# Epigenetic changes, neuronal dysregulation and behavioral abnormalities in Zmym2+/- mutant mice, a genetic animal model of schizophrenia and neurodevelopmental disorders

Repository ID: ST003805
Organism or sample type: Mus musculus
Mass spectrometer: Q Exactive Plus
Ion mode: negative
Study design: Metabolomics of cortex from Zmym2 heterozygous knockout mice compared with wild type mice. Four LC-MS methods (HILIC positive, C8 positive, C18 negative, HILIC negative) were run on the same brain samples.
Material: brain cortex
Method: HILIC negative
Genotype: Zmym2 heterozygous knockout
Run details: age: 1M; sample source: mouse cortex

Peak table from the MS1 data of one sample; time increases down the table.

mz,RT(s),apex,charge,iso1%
155.947,549,1.4e6,-,-
73.030,549,3.1e5,-,-
76.970,549,1.5e6,-,-
130.087,549,2.0e5,-,-
89.024,550,1.2e6,-,-
172.966,550,1.2e5,-,-
121.030,550,1.5e5,-,-
76.970,551,1.5e6,-,-
96.976,551,2.1e5,-,-
122.976,552,5.9e5,-,-
155.947,552,1.3e6,-,-
78.959,552,5.7e5,-,-
172.951,552,1.4e5,-,-
76.970,552,1.3e6,-,-
130.087,552,2.0e5,-,-
121.030,553,1.5e5,-,-
122.976,553,5.6e5,-,-
78.959,553,5.2e5,-,-
174.947,555,1.8e5,-,-
89.024,555,1.4e6,-,-
155.947,555,1.3e6,-,-
73.030,555,2.7e5,-,-
96.960,555,1.5e5,-,-
122.976,555,5.5e5,-,-
172.950,555,1.4e5,-,-
172.951,555,1.3e5,-,-
94.981,556,1.4e6,-,-
76.970,557,1.5e6,-,-
78.959,557,4.8e5,-,-
96.960,557,1.8e5,-,-
122.976,557,6.0e5,-,-
73.030,558,2.9e5,-,-
89.024,558,1.3e6,-,-
121.030,558,1.3e5,-,-
130.087,558,2.0e5,-,-
96.976,559,2.0e5,-,-
155.947,559,1.3e6,-,-
96.960,560,1.5e5,-,-
78.959,561,4.5e5,-,-
76.970,562,1.5e6,-,-
172.950,562,1.4e5,-,-
96.976,562,2.0e5,-,-
96.960,563,1.6e5,-,-
76.970,563,1.5e6,-,-
94.981,563,1.5e6,-,-
96.960,564,1.7e5,-,-
121.030,564,1.5e5,-,-
155.947,565,1.4e6,-,-
122.976,565,5.7e5,-,-
96.970,565,3.1e5,-,-
136.937,565,1.8e5,-,-
76.970,565,1.3e6,-,-
89.024,565,1.3e6,-,-
122.976,566,5.5e5,-,-
78.959,566,4.1e5,-,-
96.976,566,1.8e5,-,-
172.951,567,1.4e5,-,-
73.030,567,2.8e5,-,-
89.024,567,1.3e6,-,-
76.970,568,1.3e6,-,-
121.030,568,1.4e5,-,-
172.966,568,1.3e5,-,-
141.017,568,4.3e5,-,-
78.959,568,4.1e5,-,-
140.986,568,1.3e5,-,-
156.944,568,9.8e5,-,-
122.976,568,5.9e5,-,-
96.960,568,2.0e5,-,-
136.937,568,1.9e5,-,-
96.976,569,2.0e5,-,-
73.030,570,2.9e5,-,-
172.966,570,1.4e5,-,-
121.030,570,1.4e5,-,-
76.970,570,1.4e6,-,-
112.052,570,4.3e5,-,-
130.087,570,1.9e5,-,-
426.023,571,1.5e5,1,13
96.960,572,1.7e5,-,-
172.951,572,1.3e5,-,-
96.960,573,1.7e5,-,-
122.976,574,5.5e5,-,-
78.959,574,3.7e5,-,-
121.030,574,1.4e5,-,-
76.970,574,1.3e6,-,-
96.976,574,1.9e5,-,-
73.030,576,2.6e5,-,-
130.087,576,1.9e5,-,-
155.947,576,1.5e6,-,-
121.030,576,1.4e5,-,-
122.976,577,5.2e5,-,-
172.951,577,1.4e5,-,-
96.960,577,1.7e5,-,-
89.024,577,1.3e6,-,-
78.959,578,3.8e5,-,-
156.944,578,1.1e6,-,-
122.976,578,5.8e5,-,-
96.960,578,1.9e5,-,-
140.986,578,1.6e5,-,-
73.030,579,2.7e5,1,5
172.951,579,1.6e5,-,-
78.959,580,3.9e5,-,-
73.029,580,2.8e5,-,-
172.951,580,1.6e5,-,-
121.030,580,1.4e5,-,-
399.011,581,2.3e5,1,9
286.057,581,1.2e5,1,21
96.960,581,1.9e5,-,-
73.029,581,2.9e5,-,-
76.970,583,1.4e6,-,-
78.959,583,3.9e5,-,-
96.960,583,2.2e5,-,-
96.976,583,1.9e5,-,-
89.024,583,1.2e6,-,-
96.970,583,3.1e5,-,-
369.000,583,2.8e5,1,11
130.087,583,1.8e5,-,-
96.976,584,2.0e5,-,-
122.976,584,5.6e5,-,-
78.959,584,3.7e5,-,-
96.970,584,3.6e5,-,-
96.960,584,2.1e5,-,-
140.986,584,1.5e5,-,-
73.030,585,2.8e5,1,5
172.951,586,1.5e5,-,-
96.977,586,1.8e5,-,-
122.976,586,5.7e5,-,-
240.052,587,1.5e6,1,10
76.970,587,1.3e6,-,-
320.063,587,9.1e5,-,-
96.970,587,3.9e5,-,-
360.971,587,1.5e5,-,-
284.042,587,1.3e5,-,-
128.035,587,1.3e5,-,-
110.025,587,2.0e5,-,-
156.944,588,1.1e6,-,-
89.024,588,1.2e6,-,-
130.087,588,1.9e5,-,-
96.977,588,1.8e5,-,-
339.993,588,1.7e5,-,-
376.945,588,1.4e5,-,-
78.959,589,3.8e5,-,-
172.966,589,1.5e5,-,-
121.030,589,1.6e5,-,-
172.952,589,1.4e5,-,-
76.970,589,1.5e6,-,-
136.937,589,2.2e5,-,-
96.970,590,3.2e5,-,-
96.960,590,2.2e5,-,-
122.976,590,6.5e5,-,-
73.029,590,2.8e5,-,-
306.077,590,2.1e5,-,-
172.950,590,1.7e5,-,-
130.087,590,1.6e5,-,-
172.966,590,1.4e5,-,-
96.960,591,2.3e5,-,-
94.981,591,1.5e6,-,-
76.970,591,1.4e6,-,-
122.976,591,5.1e5,1,3
121.030,591,1.5e5,-,-
96.976,592,1.8e5,-,-
96.970,592,2.6e5,-,-
130.087,592,1.8e5,-,-
76.970,593,1.2e6,-,-
121.030,593,1.4e5,1,11
122.976,594,5.3e5,-,-
130.087,594,1.9e5,-,-
73.029,594,2.6e5,-,-
76.970,594,1.5e6,-,-
96.960,595,2.9e5,-,-
96.970,595,2.4e5,-,-
172.950,595,1.6e5,-,-
122.976,595,5.5e5,-,-
73.030,595,2.7e5,-,-
76.970,595,1.3e6,-,-
201.026,596,2.1e5,-,-
96.960,596,2.1e5,-,-
89.024,596,1.3e6,-,-
130.087,596,2.0e5,-,-
122.976,597,6.0e5,-,-
73.030,597,2.9e5,-,-
172.951,597,1.5e5,-,-
76.970,598,1.2e6,-,-
89.024,598,1.1e6,-,-
121.030,598,1.3e5,-,-
122.976,599,5.0e5,-,-
96.970,600,2.3e5,-,-
140.986,600,1.5e5,-,-
94.981,600,1.4e6,-,-
76.970,600,1.2e6,-,-
78.959,600,3.0e5,-,-
89.024,601,1.1e6,-,-
172.951,601,1.4e5,-,-
121.030,601,1.4e5,-,-
122.976,601,5.5e5,-,-
136.937,601,1.9e5,-,-
96.960,601,2.5e5,-,-
172.950,602,1.5e5,-,-
89.024,603,1.3e6,-,-
122.976,603,5.3e5,1,3
78.959,603,2.9e5,-,-
